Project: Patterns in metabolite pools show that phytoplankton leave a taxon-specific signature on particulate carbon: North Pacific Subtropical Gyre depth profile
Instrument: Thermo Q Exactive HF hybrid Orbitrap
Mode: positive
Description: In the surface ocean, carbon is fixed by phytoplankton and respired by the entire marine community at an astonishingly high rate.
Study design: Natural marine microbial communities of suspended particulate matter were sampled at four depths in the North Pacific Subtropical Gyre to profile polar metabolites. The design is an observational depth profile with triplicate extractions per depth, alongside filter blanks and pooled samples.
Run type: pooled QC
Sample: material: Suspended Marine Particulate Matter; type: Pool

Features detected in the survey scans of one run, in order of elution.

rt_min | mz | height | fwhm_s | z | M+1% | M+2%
1.08 | 233.100 | 2.6e5 | 2 | - | - | -
1.08 | 192.062 | 1.9e5 | 18 | - | - | -
1.08 | 129.563 | 1.1e5 | 2 | - | - | -
1.08 | 238.165 | 1.1e5 | 2 | - | - | -
1.08 | 261.095 | 9.2e4 | 3 | - | - | -
1.08 | 246.145 | 5.9e4 | 4 | - | - | -
1.08 | 284.171 | 5.4e4 | 2 | - | - | -
1.08 | 236.149 | 5.3e4 | 2 | - | - | -
1.08 | 272.171 | 5.1e4 | 2 | - | - | -
1.08 | 256.176 | 3.6e4 | 1 | - | - | -
1.08 | 221.008 | 3.3e4 | 33 | - | - | -
1.08 | 214.900 | 3.2e4 | 9 | - | - | -
1.08 | 194.060 | 3.0e4 | 9 | - | - | -
1.08 | 186.124 | 2.8e4 | 2 | - | - | -
1.08 | 199.181 | 1.7e5 | 4 | - | - | -
1.08 | 257.186 | 1.6e5 | 2 | - | - | -
1.08 | 184.047 | 8.5e4 | 2 | - | - | -
1.08 | 120.066 | 4.6e4 | 12 | - | - | -
1.08 | 211.003 | 4.6e4 | 147 | - | - | -
1.08 | 354.089 | 4.4e4 | 28 | - | - | -
1.08 | 171.025 | 4.4e4 | 29 | - | - | -
1.08 | 213.284 | 4.0e4 | 9 | - | - | -
1.08 | 185.024 | 3.6e4 | 19 | - | - | -
1.08 | 331.073 | 3.4e4 | 3 | - | - | -
1.08 | 135.117 | 2.6e4 | 3 | - | - | -
1.09 | 127.051 | 2.6e5 | 3 | - | - | -
1.09 | 260.161 | 7.0e4 | 7 | - | - | -
1.09 | 96.069 | 2.6e4 | 3 | - | - | -
1.09 | 253.119 | 4.9e4 | 3 | - | - | -
1.09 | 203.077 | 4.4e4 | 2 | - | - | -
1.09 | 197.154 | 3.1e4 | 155 | - | - | -
1.10 | 185.100 | 1.2e5 | 2 | - | - | -
1.10 | 294.181 | 1.0e5 | 3 | - | - | -
1.10 | 266.166 | 1.0e5 | 2 | - | - | -
1.10 | 277.126 | 8.6e4 | 3 | - | - | -
1.10 | 306.081 | 1.4e5 | 2 | - | - | -
1.10 | 165.065 | 1.3e5 | 2 | - | - | -
1.10 | 166.073 | 4.5e4 | 2 | - | - | -
1.10 | 289.084 | 3.9e4 | 2 | - | - | -
1.10 | 274.176 | 2.8e4 | 6 | - | - | -
1.11 | 186.039 | 1.5e5 | 2 | - | - | -
1.11 | 180.895 | 2.4e4 | 6 | - | - | -
1.12 | 128.131 | 3.5e5 | 2 | - | - | -
1.12 | 127.125 | 8.1e4 | 2 | - | - | -
1.12 | 180.575 | 5.6e4 | 7 | - | - | -
1.12 | 217.155 | 2.4e4 | 1 | - | - | -
1.12 | 171.124 | 2.1e4 | 4 | - | - | -
1.13 | 203.139 | 1.4e5 | 15 | - | - | -
1.13 | 173.131 | 4.3e4 | 2 | - | - | -
1.13 | 156.984 | 2.5e4 | 3 | - | - | -
1.13 | 224.128 | 4.1e4 | 2 | - | - | -
1.13 | 260.197 | 3.4e4 | 2 | - | - | -
1.13 | 201.147 | 3.1e4 | 1 | - | - | -
1.13 | 171.006 | 2.1e4 | 5 | - | - | -
1.14 | 233.150 | 8.9e4 | 6 | - | - | -
1.14 | 149.060 | 6.6e4 | 4 | - | - | -
1.14 | 210.051 | 6.0e4 | 3 | - | - | -
1.14 | 131.049 | 5.0e4 | 2 | - | - | -
1.14 | 107.050 | 4.2e4 | 4 | - | - | -
1.14 | 182.081 | 3.6e4 | 3 | - | - | -
1.14 | 93.071 | 3.5e4 | 11 | - | - | -
1.14 | 275.110 | 2.9e4 | 5 | - | - | -
1.14 | 304.187 | 2.5e4 | 4 | - | - | -
1.14 | 206.139 | 3.6e4 | 1 | - | - | -
1.14 | 185.041 | 2.7e4 | 17 | - | - | -
1.14 | 192.846 | 2.3e4 | 3 | - | - | -
1.15 | 390.188 | 4.1e4 | 3 | - | - | -
1.15 | 156.014 | 2.0e4 | 4 | - | - | -
1.15 | 359.229 | 2.0e4 | 2 | - | - | -
1.16 | 162.078 | 9.4e4 | 2 | - | - | -
1.16 | 247.115 | 3.5e4 | 1 | - | - | -
1.16 | 267.134 | 3.3e4 | 2 | - | - | -
1.16 | 114.965 | 2.4e4 | 5 | - | - | -
1.16 | 96.069 | 2.1e4 | 2 | - | - | -
1.16 | 143.101 | 2.1e4 | 2 | - | - | -
1.16 | 166.061 | 4.7e4 | 2 | - | - | -
1.17 | 307.127 | 7.0e4 | 3 | - | - | -
1.17 | 200.165 | 3.8e4 | 3 | - | - | -
1.17 | 196.048 | 2.5e4 | 2 | - | - | -
1.17 | 175.949 | 2.1e4 | 5 | - | - | -
1.18 | 112.018 | 2.3e4 | 9 | - | - | -
1.18 | 126.055 | 2.1e4 | 2 | - | - | -
1.19 | 313.176 | 1.0e5 | 3 | - | - | -
1.19 | 305.121 | 3.5e4 | 2 | - | - | -
1.19 | 216.923 | 2.4e4 | 5 | - | - | -
1.19 | 170.041 | 2.2e4 | 5 | - | - | -
1.19 | 269.113 | 5.1e4 | 4 | - | - | -
1.19 | 153.066 | 2.2e4 | 8 | - | - | -
1.20 | 181.060 | 6.0e4 | 2 | - | - | -
1.20 | 294.145 | 5.2e4 | 3 | - | - | -
1.20 | 187.094 | 3.5e4 | 2 | - | - | -
1.20 | 201.147 | 3.2e4 | 2 | - | - | -
1.20 | 213.185 | 3.0e4 | 75 | - | - | -
1.20 | 519.140 | 2.6e4 | 4 | - | - | -
1.20 | 204.049 | 2.4e4 | 2 | - | - | -
1.20 | 101.108 | 1.9e4 | 6 | - | - | -
1.20 | 261.145 | 2.1e5 | 6 | 1 | 13 | -
1.20 | 322.188 | 1.0e5 | 3 | - | - | -
1.20 | 180.052 | 9.5e4 | 3 | - | - | -
1.20 | 198.062 | 8.8e4 | 3 | - | - | -
